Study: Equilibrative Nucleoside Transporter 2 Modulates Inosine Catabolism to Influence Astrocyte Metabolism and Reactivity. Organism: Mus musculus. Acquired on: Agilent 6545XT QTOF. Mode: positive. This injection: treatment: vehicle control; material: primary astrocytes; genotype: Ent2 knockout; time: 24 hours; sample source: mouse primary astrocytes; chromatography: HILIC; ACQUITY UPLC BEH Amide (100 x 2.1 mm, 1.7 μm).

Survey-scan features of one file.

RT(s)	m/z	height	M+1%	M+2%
822	123.117	3.2e2	-	-
822	413.264	3.2e2	-	-
822	463.316	2.5e2	-	-
823	162.898	2.6e2	-	-
823	198.197	2.3e2	-	-
824	102.127	3.8e2	-	-
824	110.096	3.3e2	-	-
824	123.056	3.0e2	-	-
824	356.855	2.8e2	-	-
826	94.065	4.3e2	-	-
826	109.065	3.7e2	-	-
826	93.070	3.4e2	-	-
827	85.066	3.1e2	-	-
828	138.127	2.6e2	-	-
829	82.914	3.8e2	-	-
829	88.112	2.6e2	-	-
830	253.227	2.6e2	-	-
832	109.065	3.8e2	-	-
832	101.060	3.4e2	-	-
833	146.926	3.3e2	-	-
833	265.002	2.4e2	-	-
833	180.102	3.0e2	-	-
834	437.098	2.7e2	-	-
835	184.180	3.4e2	-	-
836	75.092	4.7e2	-	-
836	95.060	3.1e2	-	-
836	183.102	2.9e2	-	-
837	123.092	2.9e2	-	-
839	110.097	3.1e2	-	-
840	391.284	3.6e2	-	-
840	174.160	2.7e2	-	-
840	198.197	2.7e2	-	-
840	180.102	2.8e2	-	-
840	214.180	2.7e2	-	-
842	274.910	3.4e2	-	-
842	85.065	3.0e2	-	-
843	74.096	1.1e3	-	-
843	124.076	5.3e2	-	-
843	214.179	4.0e2	-	-
843	153.091	3.0e2	-	-
844	393.286	3.4e2	-	-
844	170.128	2.8e2	-	-
845	82.914	3.9e2	-	-
846	101.060	3.6e2	-	-
846	110.096	4.0e2	-	-
847	174.160	2.8e2	-	-
847	81.913	3.5e2	-	-
848	73.085	4.1e2	-	-
848	198.196	3.3e2	-	-
849	113.060	3.6e2	-	-
852	94.065	3.9e2	-	-
852	113.115	3.4e2	-	-
853	217.104	3.6e2	-	-
854	119.087	3.0e2	-	-
855	162.899	4.0e2	-	-
856	485.430	3.7e2	-	-
856	217.104	2.9e2	-	-
858	112.095	4.5e2	-	-
858	174.160	2.4e2	-	-
859	184.180	4.2e2	-	-
859	483.414	2.9e2	-	-
859	104.993	2.8e2	-	-
859	78.956	3.5e2	-	-
859	195.123	3.0e2	-	-
860	263.145	3.0e2	-	-
865	391.284	3.0e2	-	-
865	222.113	2.8e2	-	-
866	124.076	5.2e2	-	-
866	78.956	2.9e2	-	-
866	94.065	2.9e2	-	-
868	195.123	3.5e2	-	-
868	81.913	3.7e2	-	-
869	217.104	3.4e2	-	-
872	95.086	5.3e2	-	-
873	97.065	4.8e2	-	-
873	94.065	3.0e2	-	-
873	388.804	3.0e2	-	-
874	110.071	4.0e2	-	-
874	82.914	3.3e2	-	-
874	184.920	3.8e2	-	-
875	124.086	5.4e2	-	-
875	112.076	2.8e2	-	-
876	99.044	2.8e2	-	-
876	158.996	2.7e2	-	-
877	119.087	2.9e2	-	-
878	118.122	2.9e2	-	-
879	393.285	3.1e2	-	-
879	109.101	3.0e2	-	-
881	388.802	2.8e2	-	-
881	169.086	2.8e2	-	-
882	77.038	2.9e2	-	-
882	425.362	2.6e2	-	-
883	125.071	4.8e2	-	-
883	146.926	4.2e2	-	-
883	485.429	2.7e2	-	-
884	139.075	3.7e2	-	-
885	149.024	4.1e2	-	-
885	158.996	3.2e2	-	-
885	421.328	3.6e2	-	-
887	99.044	3.6e2	-	-
887	282.841	2.7e2	-	-
888	77.038	3.2e2	-	-
889	241.002	3.8e2	-	-
889	81.913	3.7e2	-	-
889	184.920	3.0e2	-	-
890	195.123	4.0e2	-	-
890	118.122	3.5e2	-	-
890	96.080	3.1e2	-	-
890	142.123	2.9e2	-	-
892	393.285	3.5e2	-	-
892	391.284	2.9e2	-	-
894	91.054	3.0e2	-	-
894	153.138	3.8e2	-	-
895	124.076	5.9e2	-	-
895	112.076	4.0e2	-	-
895	156.139	3.0e2	-	-
895	110.071	4.2e2	-	-
895	217.104	4.0e2	-	-
895	121.101	3.5e2	-	-
896	82.065	3.8e2	-	-
896	391.284	3.2e2	-	-
896	77.038	3.1e2	-	-
897	180.979	2.8e2	-	-
898	113.060	3.3e2	-	-
898	195.138	3.3e2	-	-
898	99.044	2.7e2	-	-
899	84.964	3.3e2	-	-
901	169.133	2.6e2	-	-
901	104.071	2.2e2	-	-
902	263.145	3.5e2	-	-
903	140.002	3.6e2	-	-
903	388.803	3.4e2	-	-
904	97.065	6.4e2	-	-
904	118.122	3.8e2	-	-
904	82.065	3.3e2	-	-
904	109.101	3.2e2	-	-
905	96.080	3.4e2	-	-
905	184.180	3.4e2	-	-
906	94.065	3.2e2	-	-
907	217.104	3.5e2	-	-
907	99.044	2.8e2	-	-
907	112.076	3.2e2	-	-
908	156.139	2.8e2	-	-
908	113.060	3.2e2	-	-
909	485.430	2.6e2	-	-
912	124.076	5.3e2	-	-
912	109.101	2.9e2	-	-
913	91.054	3.6e2	-	-
913	425.362	3.0e2	-	-
914	156.139	3.8e2	-	-
914	143.018	3.5e2	-	-
914	119.087	3.4e2	-	-
914	184.920	2.7e2	-	-
915	123.055	3.3e2	-	-
916	95.060	2.7e2	-	-
917	391.284	3.3e2	-	-
917	195.138	2.6e2	-	-
917	124.076	5.1e2	-	-
917	112.076	3.6e2	-	-
918	184.180	3.6e2	-	-
918	118.122	3.3e2	-	-
918	225.131	2.9e2	-	-
919	123.091	3.1e2	-	-
919	77.038	3.3e2	-	-
920	149.024	3.6e2	-	-
922	94.065	2.8e2	-	-
922	123.055	2.7e2	-	-
923	142.035	3.5e2	-	-
923	100.076	4.0e2	-	-
923	119.087	3.4e2	-	-
923	118.122	2.8e2	-	-
924	241.002	3.4e2	-	-
924	217.104	3.1e2	-	-
924	81.913	2.6e2	-	-
924	421.328	4.8e2	-	-
924	425.362	2.8e2	-	-
925	143.018	3.0e2	-	-
928	78.956	3.0e2	-	-
929	113.060	3.3e2	-	-
929	153.091	2.9e2	-	-
930	123.092	4.0e2	-	-
930	99.044	3.3e2	-	-
931	109.101	3.4e2	-	-
932	225.132	3.2e2	-	-
932	101.060	3.0e2	-	-
932	81.913	2.9e2	-	-
933	91.054	4.0e2	-	-
933	123.055	2.4e2	-	-
934	112.076	3.1e2	-	-
934	139.051	3.5e2	-	-
935	153.138	3.4e2	-	-
935	82.914	3.2e2	-	-
935	169.086	2.5e2	-	-
936	139.075	4.1e2	-	-
936	241.002	2.9e2	-	-
936	393.285	2.6e2	-	-
936	274.910	4.0e2	-	-
936	217.104	3.4e2	-	-
937	70.066	3.8e2	-	-
937	118.122	3.0e2	-	-
938	180.978	3.3e2	-	-
939	112.095	4.1e2	-	-
940	124.076	5.7e2	-	-
940	91.054	3.7e2	-	-
940	123.092	2.9e2	-	-
941	143.019	3.3e2	-	-
942	119.087	2.8e2	-	-
942	101.060	2.2e2	-	-
943	81.913	3.2e2	-	-
943	393.285	3.1e2	-	-
944	485.430	3.2e2	-	-
944	96.081	2.8e2	-	-
944	169.133	2.7e2	-	-
945	169.086	2.7e2	-	-
945	195.138	2.5e2	-	-
946	99.099	2.6e2	-	-
946	241.002	3.7e2	-	-
947	162.899	3.0e2	-	-
947	119.087	3.0e2	-	-
948	180.978	3.3e2	-	-
950	112.076	3.0e2	-	-
951	115.076	3.2e2	-	-
951	142.122	2.8e2	-	-
951	195.138	2.9e2	-	-
952	78.956	2.5e2	-	-
952	184.180	2.5e2	-	-
955	123.091	3.3e2	-	-
956	142.035	2.8e2	-	-
956	153.091	2.9e2	-	-
